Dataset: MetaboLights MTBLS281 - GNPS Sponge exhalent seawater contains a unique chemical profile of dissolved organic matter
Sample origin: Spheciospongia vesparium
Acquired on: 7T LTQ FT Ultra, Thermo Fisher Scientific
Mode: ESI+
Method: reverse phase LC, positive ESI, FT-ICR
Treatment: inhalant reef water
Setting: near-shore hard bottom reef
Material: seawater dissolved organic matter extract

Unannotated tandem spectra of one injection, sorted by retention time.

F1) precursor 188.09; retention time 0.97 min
Mz = [88.085,94.937,114.983,117.933,124.080,125.974,127.083,128.085,128.962,130.126,132.095,141.916,142.822,144.063,144.994,146.047,146.902,151.959,156.023,160.126,160.885,170.038,171.034]
rel_int = [0.032,0.033,0.037,0.043,0.038,0.327,0.047,0.260,0.067,0.074,0.048,0.549,0.047,0.031,0.044,0.224,0.194,0.091,0.129,0.236,0.076,1.000,0.387]

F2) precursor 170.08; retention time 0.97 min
Mz = [82.058,86.019,97.952,109.020,109.996,111.017,112.044,114.030,123.921,125.035,125.907,127.945,129.028,137.916,140.964,142.044,143.100,152.059,153.006]
rel_int = [0.041,0.031,0.056,0.060,0.179,0.108,0.035,0.049,0.187,0.046,0.096,0.750,0.055,0.031,0.035,0.140,0.064,1.000,0.132]

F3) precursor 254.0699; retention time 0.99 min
Mz = [83.873,88.089,101.882,109.067,123.949,127.073,127.979,130.103,140.041,141.974,148.027,150.980,162.025,164.017,169.114,173.915,179.956,190.107,193.144,194.203,197.119,198.017,207.939,208.876,211.133,211.936,213.203,218.171,219.062,220.111,225.059,226.123,227.183,235.031,236.034,236.959]
rel_int = [0.040,0.141,0.270,0.064,0.047,0.096,0.056,0.197,0.047,0.039,0.658,0.039,0.171,0.092,0.064,0.057,0.228,0.114,0.041,0.062,0.161,0.068,0.092,0.153,0.052,0.219,0.082,0.039,0.112,0.054,0.101,0.239,0.079,0.314,1.000,0.549]

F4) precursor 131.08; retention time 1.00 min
Mz = [74.031,84.882,86.068,86.933,87.894,88.891,89.884,100.972,102.928,109.983,112.947,113.920]
rel_int = [0.098,0.786,0.136,0.210,0.086,0.053,0.807,0.248,0.065,0.087,1.000,0.802]

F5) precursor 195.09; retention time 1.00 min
Mz = [88.971,110.969,121.123,123.036,124.986,130.983,132.948,135.024,135.954,136.916,137.965,138.852,149.092,151.074,152.149,153.021,154.061,159.014,163.084,163.965,167.115,177.040,178.209]
rel_int = [0.141,0.041,0.039,0.032,0.043,0.038,0.128,0.241,0.045,0.068,0.465,0.089,0.232,0.102,0.132,0.221,0.088,0.061,0.101,0.071,0.205,1.000,0.139]

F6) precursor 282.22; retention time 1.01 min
Mz = [120.149,124.073,134.041,138.065,148.090,162.201,167.912,172.156,172.905,195.182,197.137,200.258,201.118,204.844,208.184,209.128,210.226,211.201,222.070,236.211,237.109,239.735,240.273,241.020,242.154,254.102,264.064,265.289,266.058,267.928]
rel_int = [0.042,0.038,0.285,0.113,0.044,0.076,0.051,0.035,0.033,0.138,0.039,0.042,0.033,0.062,0.071,0.095,0.099,0.225,0.312,0.167,0.326,0.057,0.202,0.267,0.081,0.265,1.000,0.247,0.038,0.042]

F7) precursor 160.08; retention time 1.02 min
Mz = [98.058,100.036,103.934,113.991,115.844,117.967,128.045,130.982,132.165,132.964,141.916,143.033]
rel_int = [0.182,0.118,0.081,0.182,0.036,0.144,0.292,0.046,0.158,0.054,1.000,0.234]

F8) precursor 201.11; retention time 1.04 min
Mz = [110.995,113.949,128.893,141.035,147.005,155.025,156.083,158.957,160.030,165.088,173.070,182.967,184.116]
rel_int = [0.099,0.046,0.661,0.052,0.038,0.080,0.051,0.069,0.186,0.067,0.035,1.000,0.043]

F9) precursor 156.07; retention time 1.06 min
Mz = [73.986,84.011,85.939,96.012,97.122,97.910,99.883,109.921,110.988,111.952,112.974,113.900,115.028,123.996,128.135,138.005,139.074,141.077]
rel_int = [0.050,0.031,0.061,0.149,0.081,0.048,0.040,0.314,0.098,0.109,0.086,1.000,0.073,0.031,0.252,0.889,0.100,0.033]

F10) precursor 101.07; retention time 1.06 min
Mz = [71.914,73.894,82.895,83.961,91.906]
rel_int = [0.046,0.061,1.000,0.149,0.104]

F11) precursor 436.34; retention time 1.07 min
Mz = [202.133,278.863,327.041,347.248,390.975,395.114,399.680,411.947,413.698,416.036,418.334,418.919]
rel_int = [0.035,0.046,0.058,0.056,1.000,0.096,0.116,0.051,0.089,0.077,0.058,0.062]

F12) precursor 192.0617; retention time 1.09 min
Mz = [118.877,136.111,149.852,156.181,164.003,165.082,173.151,174.148,179.861,192.064]
rel_int = [0.140,0.033,1.000,0.105,0.149,0.037,0.035,0.115,0.045,0.087]
